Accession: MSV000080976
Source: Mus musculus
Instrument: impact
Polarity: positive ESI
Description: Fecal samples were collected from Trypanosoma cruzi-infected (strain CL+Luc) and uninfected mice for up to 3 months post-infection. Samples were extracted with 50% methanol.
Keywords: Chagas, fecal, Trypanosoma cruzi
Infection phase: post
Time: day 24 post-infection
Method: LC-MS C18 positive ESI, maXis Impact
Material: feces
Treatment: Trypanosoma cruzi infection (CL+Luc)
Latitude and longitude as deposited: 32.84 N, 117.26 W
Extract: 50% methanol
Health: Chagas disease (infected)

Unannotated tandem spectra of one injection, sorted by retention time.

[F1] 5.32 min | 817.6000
159.121: I = 5
335.239: I = 5
337.255: I = 12
338.260: I = 3
353.251: I = 36
354.253: I = 10
355.266: I = 100
356.269: I = 26
371.261: I = 38
372.264: I = 12
373.277: I = 87
374.279: I = 24
375.283: I = 3
389.271: I = 8
391.286: I = 13
392.291: I = 3
409.297: I = 3

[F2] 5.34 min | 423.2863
93.075: I = 14
95.090: I = 20
105.074: I = 12
121.106: I = 16
130.070: I = 100
133.105: I = 19
135.120: I = 15
145.107: I = 15
147.120: I = 20
159.121: I = 16
161.137: I = 13
168.106: I = 32
177.133: I = 15
180.107: I = 27
235.173: I = 13
323.241: I = 12
341.252: I = 44
342.254: I = 15
351.236: I = 15
353.250: I = 30
371.260: I = 22
405.267: I = 44

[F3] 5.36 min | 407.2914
95.091: I = 12
107.090: I = 16
131.090: I = 17
133.106: I = 18
135.121: I = 14
145.105: I = 23
147.121: I = 26
157.106: I = 29
159.122: I = 26
161.136: I = 18
171.121: I = 15
185.136: I = 13
197.137: I = 12
211.153: I = 15
213.169: I = 26
263.086: I = 27
335.240: I = 32
343.266: I = 15
353.251: I = 100
354.253: I = 22
355.267: I = 21
371.261: I = 43

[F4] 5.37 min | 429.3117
85.034: I = 100
95.091: I = 21
107.091: I = 17
109.106: I = 14
121.106: I = 18
123.121: I = 15
133.106: I = 18
135.120: I = 21
144.106: I = 28
145.106: I = 21
147.121: I = 23
149.136: I = 16
159.121: I = 29
161.137: I = 19
173.136: I = 23
205.199: I = 20
223.210: I = 19
287.225: I = 70
325.240: I = 38
353.240: I = 18
389.272: I = 22
411.292: I = 15

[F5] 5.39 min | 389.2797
95.091: I = 23
105.075: I = 28
107.090: I = 34
119.090: I = 33
121.105: I = 29
131.090: I = 23
133.106: I = 52
135.121: I = 41
145.106: I = 48
147.121: I = 74
157.105: I = 44
159.121: I = 63
161.137: I = 57
173.137: I = 24
207.142: I = 25
211.152: I = 29
213.168: I = 39
247.173: I = 23
335.239: I = 34
353.250: I = 81
355.266: I = 100
371.261: I = 34

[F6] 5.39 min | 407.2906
95.090: I = 24
107.090: I = 21
121.106: I = 21
131.090: I = 18
133.105: I = 24
135.122: I = 29
145.105: I = 31
147.121: I = 25
157.106: I = 44
159.121: I = 39
161.137: I = 19
173.135: I = 19
175.116: I = 19
177.131: I = 17
185.136: I = 23
195.142: I = 22
335.239: I = 44
343.265: I = 18
353.251: I = 100
354.254: I = 19
355.264: I = 27
371.261: I = 24

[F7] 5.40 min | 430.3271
85.034: I = 39
107.089: I = 17
119.088: I = 16
121.105: I = 15
133.105: I = 21
145.104: I = 23
147.121: I = 33
159.121: I = 22
161.137: I = 33
185.135: I = 14
199.151: I = 15
213.168: I = 18
247.172: I = 25
261.187: I = 17
287.225: I = 20
355.266: I = 100
356.269: I = 88
357.272: I = 25
373.276: I = 43
374.281: I = 40
411.222: I = 53
412.226: I = 15

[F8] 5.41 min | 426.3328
107.090: I = 5
119.090: I = 5
133.106: I = 6
145.106: I = 7
147.121: I = 11
159.122: I = 9
161.137: I = 12
199.152: I = 5
207.142: I = 7
211.150: I = 4
213.167: I = 9
231.178: I = 5
245.157: I = 9
247.173: I = 15
259.171: I = 5
261.188: I = 11
337.257: I = 6
355.266: I = 100
356.270: I = 25
373.277: I = 44
374.280: I = 11
411.222: I = 7

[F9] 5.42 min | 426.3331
107.090: I = 3
119.090: I = 3
133.105: I = 3
145.105: I = 5
147.122: I = 6
159.121: I = 6
161.137: I = 5
199.153: I = 4
207.141: I = 3
213.168: I = 8
227.183: I = 3
245.156: I = 7
247.172: I = 7
259.172: I = 3
261.188: I = 5
273.187: I = 3
337.255: I = 6
355.266: I = 100
356.270: I = 26
373.276: I = 18
374.280: I = 4
411.223: I = 5

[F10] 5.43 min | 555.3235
85.034: I = 100
93.075: I = 15
119.091: I = 20
122.032: I = 32
130.055: I = 16
130.090: I = 60
131.076: I = 17
133.106: I = 22
144.107: I = 45
147.121: I = 23
164.042: I = 18
183.070: I = 34
189.168: I = 30
203.183: I = 33
231.179: I = 17
243.148: I = 20
274.115: I = 32
333.210: I = 98
334.213: I = 24
355.265: I = 20
378.266: I = 21
394.299: I = 22

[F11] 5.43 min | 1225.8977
355.266: I = 43
356.269: I = 10
373.276: I = 100
374.280: I = 25
375.282: I = 4
391.287: I = 8
799.572: I = 8
800.576: I = 4
817.583: I = 26
818.586: I = 14
819.589: I = 4

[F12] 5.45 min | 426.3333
145.106: I = 3
147.121: I = 5
159.122: I = 5
161.137: I = 3
199.152: I = 4
213.167: I = 6
227.183: I = 3
245.157: I = 8
247.174: I = 5
254.206: I = 3
337.255: I = 5
355.266: I = 100
356.270: I = 23
357.272: I = 3
373.275: I = 12
411.222: I = 4

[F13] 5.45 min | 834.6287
355.266: I = 90
356.269: I = 24
357.272: I = 3
373.276: I = 100
374.280: I = 28
375.282: I = 4
391.286: I = 9
426.324: I = 34
427.327: I = 10
431.279: I = 10
817.581: I = 3

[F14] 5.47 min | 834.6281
355.266: I = 90
356.269: I = 24
357.272: I = 3
373.276: I = 100
374.280: I = 29
375.285: I = 4
391.287: I = 10
392.291: I = 3
426.324: I = 30
427.328: I = 10
431.279: I = 11

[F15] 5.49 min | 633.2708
190.091: I = 7
205.102: I = 12
207.118: I = 6
246.040: I = 7
255.117: I = 10
259.133: I = 7
286.138: I = 7
299.141: I = 100
300.145: I = 26
301.119: I = 8
301.157: I = 15
327.138: I = 14
355.267: I = 34
356.269: I = 18
373.274: I = 7
411.160: I = 7
427.151: I = 18
429.169: I = 11
430.171: I = 7
447.237: I = 8
465.251: I = 13
631.352: I = 6

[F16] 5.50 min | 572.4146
103.080: I = 15
117.096: I = 7
131.075: I = 100
132.078: I = 8
175.138: I = 4
189.117: I = 8
247.157: I = 4
505.336: I = 18

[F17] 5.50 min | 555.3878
103.080: I = 21
117.096: I = 7
120.086: I = 12
131.075: I = 100
132.078: I = 9
166.091: I = 19
175.137: I = 4
189.117: I = 4
277.091: I = 5
337.256: I = 4
455.317: I = 7
520.343: I = 4

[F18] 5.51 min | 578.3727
505.337: I = 100
506.340: I = 26
507.345: I = 5

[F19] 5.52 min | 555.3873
103.080: I = 23
117.096: I = 8
120.085: I = 5
131.075: I = 100
132.079: I = 7
166.090: I = 11
189.116: I = 3
455.317: I = 4

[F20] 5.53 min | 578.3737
505.337: I = 100
506.341: I = 24
507.341: I = 5

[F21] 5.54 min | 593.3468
124.081: I = 3
180.106: I = 100
181.109: I = 10
303.174: I = 42
304.177: I = 6
305.187: I = 4
343.170: I = 5
344.177: I = 3
345.184: I = 3
470.267: I = 7

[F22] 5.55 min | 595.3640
124.080: I = 4
180.106: I = 100
181.109: I = 10
303.173: I = 36
304.177: I = 7
305.188: I = 4
470.266: I = 6

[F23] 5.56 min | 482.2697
95.091: I = 9
107.091: I = 7
109.106: I = 7
121.105: I = 6
126.026: I = 18
135.086: I = 9
135.122: I = 7
145.106: I = 7
147.120: I = 6
149.100: I = 13
149.136: I = 6
151.080: I = 100
152.082: I = 10
175.115: I = 9
177.095: I = 9
191.112: I = 31
192.111: I = 7
205.127: I = 15
207.178: I = 8
332.191: I = 6
335.189: I = 6
444.210: I = 11

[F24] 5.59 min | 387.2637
109.106: I = 20
145.105: I = 16
147.121: I = 16
155.089: I = 39
157.106: I = 22
159.121: I = 25
169.104: I = 19
171.121: I = 25
173.100: I = 46
183.122: I = 40
185.136: I = 17
197.134: I = 29
210.144: I = 37
211.151: I = 20
223.153: I = 15
227.147: I = 21
241.161: I = 15
293.195: I = 19
311.204: I = 73
351.234: I = 26
369.245: I = 100
370.250: I = 26

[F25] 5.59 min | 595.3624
124.080: I = 5
180.106: I = 100
181.109: I = 11
303.174: I = 46
304.176: I = 9
343.168: I = 5
344.173: I = 5
468.251: I = 4
470.268: I = 4

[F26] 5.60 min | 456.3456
81.075: I = 9
85.034: I = 100
95.091: I = 14
107.091: I = 13
109.106: I = 12
121.106: I = 31
133.106: I = 13
135.121: I = 43
144.107: I = 34
147.121: I = 18
149.101: I = 17
149.137: I = 19
161.137: I = 19
165.131: I = 12
241.198: I = 10
259.209: I = 17
277.220: I = 95
278.222: I = 18
361.240: I = 23
379.250: I = 31
431.248: I = 11
449.261: I = 17

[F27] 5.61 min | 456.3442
85.034: I = 100
95.090: I = 15
107.091: I = 12
109.105: I = 12
121.106: I = 34
133.106: I = 15
135.121: I = 36
144.106: I = 28
147.122: I = 16
149.100: I = 39
149.137: I = 21
161.137: I = 14
165.132: I = 11
189.132: I = 13
241.199: I = 10
259.210: I = 16
277.219: I = 85
278.223: I = 17
357.281: I = 10
361.240: I = 19
379.251: I = 30
449.260: I = 24

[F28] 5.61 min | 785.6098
161.137: I = 6
221.157: I = 4
327.272: I = 13
328.275: I = 4
339.271: I = 4
355.266: I = 13
356.270: I = 4
357.282: I = 100
358.285: I = 27
359.289: I = 3
373.277: I = 25
374.280: I = 7
391.288: I = 6

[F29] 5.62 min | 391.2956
107.090: I = 22
119.090: I = 19
121.106: I = 17
133.106: I = 28
145.105: I = 26
147.121: I = 36
149.137: I = 20
159.121: I = 26
161.137: I = 36
187.152: I = 24
199.151: I = 22
201.168: I = 31
213.168: I = 23
215.184: I = 100
261.187: I = 22
309.261: I = 35
327.272: I = 87
328.274: I = 19
337.257: I = 24
355.266: I = 73
356.270: I = 18
373.276: I = 24

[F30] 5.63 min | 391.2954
107.091: I = 30
119.089: I = 28
121.106: I = 21
133.106: I = 27
135.121: I = 22
145.105: I = 29
147.122: I = 44
149.137: I = 24
159.121: I = 39
161.137: I = 30
173.136: I = 18
187.153: I = 18
199.153: I = 26
201.168: I = 31
213.168: I = 29
215.183: I = 100
216.188: I = 19
309.261: I = 30
327.271: I = 75
328.276: I = 16
355.266: I = 64
373.276: I = 18

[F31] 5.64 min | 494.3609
85.034: I = 58
107.091: I = 10
121.107: I = 12
123.049: I = 72
124.052: I = 10
135.122: I = 10
144.105: I = 10
145.104: I = 10
149.101: I = 100
150.106: I = 11
151.083: I = 10
159.122: I = 10
173.138: I = 13
189.131: I = 60
190.135: I = 17
203.146: I = 15
305.250: I = 26
333.244: I = 99
334.250: I = 27
435.280: I = 22
491.338: I = 20
492.336: I = 14

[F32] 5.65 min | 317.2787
81.075: I = 33
83.091: I = 44
93.075: I = 42
95.091: I = 92
97.106: I = 39
105.075: I = 24
107.091: I = 53
109.106: I = 63
119.090: I = 36
121.106: I = 53
123.120: I = 25
133.106: I = 48
135.122: I = 61
137.065: I = 100
147.122: I = 49
149.137: I = 49
151.116: I = 24
161.137: I = 39
163.154: I = 29
175.153: I = 23
189.168: I = 21
263.242: I = 25

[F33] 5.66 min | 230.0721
115.058: I = 4
130.033: I = 18
140.054: I = 5
143.055: I = 3
156.086: I = 9
158.064: I = 40
159.068: I = 4
168.084: I = 6
169.056: I = 42
170.061: I = 11
174.042: I = 22
182.064: I = 3
184.026: I = 3
184.077: I = 4
186.040: I = 5
196.080: I = 3
197.087: I = 10
202.036: I = 100
202.072: I = 10
203.038: I = 10
204.032: I = 5
215.042: I = 9

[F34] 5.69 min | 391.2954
107.090: I = 24
119.091: I = 23
121.106: I = 24
133.106: I = 29
135.121: I = 20
145.106: I = 30
147.121: I = 53
149.137: I = 20
159.122: I = 39
161.137: I = 59
173.137: I = 21
187.153: I = 21
199.152: I = 33
201.168: I = 35
213.168: I = 28
215.183: I = 54
309.262: I = 63
327.272: I = 69
337.256: I = 44
355.266: I = 100
356.270: I = 22
373.277: I = 29

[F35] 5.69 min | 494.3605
85.034: I = 42
86.037: I = 3
123.049: I = 81
124.052: I = 7
137.065: I = 4
144.106: I = 12
149.066: I = 4
149.101: I = 4
151.080: I = 3
163.080: I = 6
305.251: I = 24
306.254: I = 6
333.246: I = 100
334.249: I = 26
435.277: I = 24
436.281: I = 8

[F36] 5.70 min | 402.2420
79.060: I = 8
81.076: I = 16
93.076: I = 15
95.092: I = 26
105.075: I = 10
107.090: I = 10
109.106: I = 11
119.091: I = 14
121.106: I = 30
126.026: I = 52
133.106: I = 24
135.121: I = 39
145.106: I = 12
147.121: I = 14
149.138: I = 15
159.123: I = 13
161.137: I = 12
185.134: I = 8
249.226: I = 13
259.210: I = 21
277.220: I = 100
278.223: I = 17

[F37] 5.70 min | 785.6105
135.122: I = 4
161.137: I = 3
263.205: I = 3
339.272: I = 7
355.267: I = 7
357.282: I = 100
358.286: I = 28
359.289: I = 4
373.277: I = 10
375.293: I = 8
391.287: I = 7

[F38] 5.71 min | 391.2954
105.075: I = 22
107.090: I = 17
121.106: I = 15
131.090: I = 17
133.106: I = 34
135.121: I = 19
145.106: I = 30
147.122: I = 35
159.121: I = 63
161.137: I = 34
173.137: I = 16
199.153: I = 26
201.168: I = 18
213.168: I = 21
215.183: I = 22
309.262: I = 23
327.272: I = 26
337.256: I = 27
353.250: I = 15
355.267: I = 100
356.270: I = 23
373.276: I = 22

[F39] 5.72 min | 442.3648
83.091: I = 5
85.034: I = 100
86.037: I = 5
95.091: I = 9
97.106: I = 5
107.090: I = 4
109.106: I = 7
119.091: I = 4
121.105: I = 5
123.121: I = 6
133.105: I = 5
144.107: I = 23
145.107: I = 4
147.121: I = 6
149.100: I = 9
149.136: I = 4
161.136: I = 4
245.230: I = 5
263.242: I = 6
365.272: I = 4
369.283: I = 15
370.287: I = 4

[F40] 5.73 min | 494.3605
85.034: I = 46
109.106: I = 6
123.049: I = 75
124.051: I = 8
135.122: I = 5
137.065: I = 8
144.107: I = 13
145.107: I = 7
149.101: I = 20
151.078: I = 7
161.138: I = 5
163.081: I = 5
165.096: I = 16
189.132: I = 13
305.250: I = 22
306.254: I = 6
333.246: I = 100
334.250: I = 14
431.248: I = 6
435.276: I = 21
436.281: I = 8
449.260: I = 6

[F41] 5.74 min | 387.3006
95.091: I = 13
105.075: I = 13
119.090: I = 15
121.105: I = 11
131.090: I = 14
133.106: I = 15
135.120: I = 10
145.106: I = 32
147.121: I = 20
157.104: I = 12
159.121: I = 32
161.137: I = 17
173.136: I = 14
199.152: I = 20
213.168: I = 24
227.184: I = 17
239.184: I = 11
254.206: I = 19
259.173: I = 12
261.187: I = 11
369.281: I = 100
370.286: I = 23

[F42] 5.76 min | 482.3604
126.027: I = 12
145.105: I = 14
147.119: I = 16
149.101: I = 23
151.079: I = 25
159.121: I = 22
161.139: I = 15
173.139: I = 14
194.086: I = 20
203.057: I = 13
213.166: I = 12
253.198: I = 22
275.203: I = 14
289.160: I = 41
295.247: I = 13
301.159: I = 22
367.304: I = 13
411.292: I = 100
412.293: I = 25
413.308: I = 12
427.328: I = 13
429.301: I = 24

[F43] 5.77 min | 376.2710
95.090: I = 17
107.090: I = 21
109.106: I = 21
119.091: I = 18
121.106: I = 20
133.105: I = 27
135.121: I = 36
147.121: I = 49
149.137: I = 28
161.137: I = 32
175.152: I = 21
201.168: I = 30
209.133: I = 57
215.184: I = 23
218.133: I = 18
261.188: I = 28
275.180: I = 28
292.205: I = 92
293.190: I = 48
302.190: I = 96
357.282: I = 100
358.285: I = 38

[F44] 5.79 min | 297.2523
67.060: I = 14
79.060: I = 22
81.075: I = 63
91.059: I = 23
93.075: I = 36
95.090: I = 100
97.105: I = 15
105.075: I = 14
107.091: I = 42
109.106: I = 49
119.090: I = 26
121.106: I = 37
123.121: I = 20
125.101: I = 15
131.090: I = 20
133.106: I = 25
135.121: I = 37
145.106: I = 20
147.121: I = 22
161.138: I = 19
261.226: I = 21
279.237: I = 23

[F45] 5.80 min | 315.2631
67.060: I = 15
79.060: I = 20
81.076: I = 76
83.091: I = 14
91.059: I = 16
93.075: I = 33
95.091: I = 100
105.075: I = 16
107.091: I = 37
109.106: I = 85
119.090: I = 20
121.106: I = 42
123.122: I = 32
131.090: I = 16
133.105: I = 27
135.121: I = 40
145.106: I = 16
147.122: I = 26
149.137: I = 14
161.137: I = 23
261.225: I = 27
279.236: I = 24

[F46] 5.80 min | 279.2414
79.060: I = 27
81.076: I = 81
91.060: I = 30
93.076: I = 42
95.090: I = 100
105.075: I = 29
107.091: I = 50
109.106: I = 63
119.090: I = 31
121.106: I = 42
131.091: I = 21
133.105: I = 37
135.121: I = 31
145.105: I = 21
147.121: I = 43
149.138: I = 22
161.136: I = 24
170.083: I = 19
171.090: I = 18
177.091: I = 22
184.099: I = 18
225.137: I = 72

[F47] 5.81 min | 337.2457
119.090: I = 20
121.104: I = 17
131.091: I = 24
133.104: I = 32
135.122: I = 19
145.105: I = 29
149.136: I = 26
159.121: I = 17
161.134: I = 21
171.121: I = 15
173.135: I = 21
185.133: I = 17
187.153: I = 28
201.169: I = 15
213.167: I = 22
225.169: I = 22
227.180: I = 26
251.180: I = 15
265.201: I = 16
279.212: I = 17
321.261: I = 100
335.223: I = 23

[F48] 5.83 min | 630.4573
103.080: I = 13
117.096: I = 7
131.075: I = 100
132.078: I = 9
175.138: I = 6
189.117: I = 10
247.158: I = 5
563.380: I = 11

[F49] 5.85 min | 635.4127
131.074: I = 10
563.377: I = 100
564.382: I = 31
565.384: I = 7

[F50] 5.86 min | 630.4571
103.081: I = 16
117.096: I = 10
131.075: I = 100
132.079: I = 6
175.137: I = 8
189.117: I = 9
247.158: I = 5
563.379: I = 14

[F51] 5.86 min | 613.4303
103.080: I = 19
117.096: I = 9
131.075: I = 100
132.077: I = 6
145.106: I = 4
161.136: I = 3
162.057: I = 3
175.138: I = 4
189.113: I = 3
309.262: I = 30
310.266: I = 10
337.253: I = 9
355.267: I = 35
356.269: I = 13
357.278: I = 10
373.275: I = 27
374.281: I = 5
391.285: I = 5
400.233: I = 4
445.207: I = 9
446.208: I = 4
463.216: I = 4

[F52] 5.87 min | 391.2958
107.090: I = 10
119.090: I = 8
121.106: I = 9
133.106: I = 10
145.106: I = 57
147.121: I = 16
149.137: I = 22
159.121: I = 14
161.137: I = 11
185.137: I = 8
199.152: I = 23
201.168: I = 17
213.168: I = 17
215.183: I = 21
227.183: I = 12
245.157: I = 9
309.261: I = 100
310.265: I = 22
319.246: I = 9
337.256: I = 25
355.266: I = 55
356.270: I = 13

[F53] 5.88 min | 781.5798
309.261: I = 43
310.264: I = 10
337.256: I = 17
338.259: I = 5
355.266: I = 79
356.270: I = 20
357.278: I = 5
373.277: I = 100
374.280: I = 26
375.284: I = 4
391.287: I = 46
392.291: I = 12

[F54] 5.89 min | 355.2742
95.091: I = 20
105.074: I = 17
107.091: I = 24
109.106: I = 16
119.090: I = 23
121.106: I = 21
133.106: I = 24
135.122: I = 21
145.106: I = 95
147.121: I = 32
149.137: I = 44
159.122: I = 25
161.137: I = 24
187.152: I = 17
199.152: I = 30
201.168: I = 24
213.168: I = 19
215.183: I = 20
247.174: I = 14
261.189: I = 15
309.261: I = 100
310.264: I = 16

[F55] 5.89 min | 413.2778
81.076: I = 38
95.090: I = 39
105.075: I = 46
107.091: I = 42
109.106: I = 50
135.122: I = 51
145.105: I = 63
147.122: I = 50
149.136: I = 44
159.121: I = 76
161.136: I = 76
173.137: I = 46
201.168: I = 39
213.167: I = 37
215.183: I = 63
355.266: I = 73
357.279: I = 73
378.341: I = 100
392.751: I = 48
395.370: I = 52
397.311: I = 41
401.760: I = 71

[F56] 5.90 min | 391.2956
107.090: I = 11
119.090: I = 9
121.106: I = 10
133.105: I = 13
145.106: I = 60
147.121: I = 20
149.137: I = 25
159.121: I = 16
161.137: I = 13
185.136: I = 9
199.152: I = 25
201.168: I = 18
213.168: I = 18
215.183: I = 22
227.183: I = 11
245.158: I = 10
309.261: I = 100
310.264: I = 21
319.245: I = 9
337.256: I = 24
355.267: I = 54
356.269: I = 12

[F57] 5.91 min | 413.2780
95.091: I = 18
107.090: I = 17
109.106: I = 16
121.105: I = 17
133.106: I = 21
135.121: I = 12
145.105: I = 15
147.120: I = 20
149.136: I = 18
157.106: I = 18
159.121: I = 22
161.137: I = 21
173.137: I = 17
175.150: I = 13
201.167: I = 17
221.133: I = 16
241.200: I = 12
253.199: I = 13
357.281: I = 25
395.297: I = 12
397.311: I = 23
411.254: I = 100

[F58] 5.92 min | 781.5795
215.183: I = 4
293.251: I = 19
309.261: I = 33
310.264: I = 9
315.233: I = 7
325.255: I = 14
326.259: I = 4
327.271: I = 13
337.255: I = 15
338.258: I = 4
353.250: I = 8
355.266: I = 76
356.269: I = 16
357.281: I = 16
371.261: I = 53
372.265: I = 21
373.276: I = 100
374.280: I = 27
375.286: I = 4
389.271: I = 12
391.287: I = 55
392.290: I = 14

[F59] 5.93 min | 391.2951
107.090: I = 21
133.106: I = 27
145.106: I = 86
147.121: I = 100
149.137: I = 27
159.122: I = 30
161.137: I = 39
199.152: I = 49
201.168: I = 26
211.152: I = 19
213.168: I = 41
215.183: I = 45
307.245: I = 24
309.261: I = 99
310.265: I = 19
325.256: I = 79
326.259: I = 19
327.270: I = 31
337.255: I = 25
353.251: I = 29
355.265: I = 67
371.260: I = 19

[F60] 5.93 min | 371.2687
105.075: I = 15
107.090: I = 13
119.091: I = 14
133.105: I = 17
145.105: I = 54
147.121: I = 100
149.136: I = 12
157.105: I = 11
159.122: I = 24
161.137: I = 22
193.053: I = 19
197.136: I = 18
199.153: I = 27
201.168: I = 12
211.153: I = 21
213.168: I = 19
215.183: I = 13
307.245: I = 20
309.262: I = 14
325.257: I = 59
353.250: I = 14
355.266: I = 18
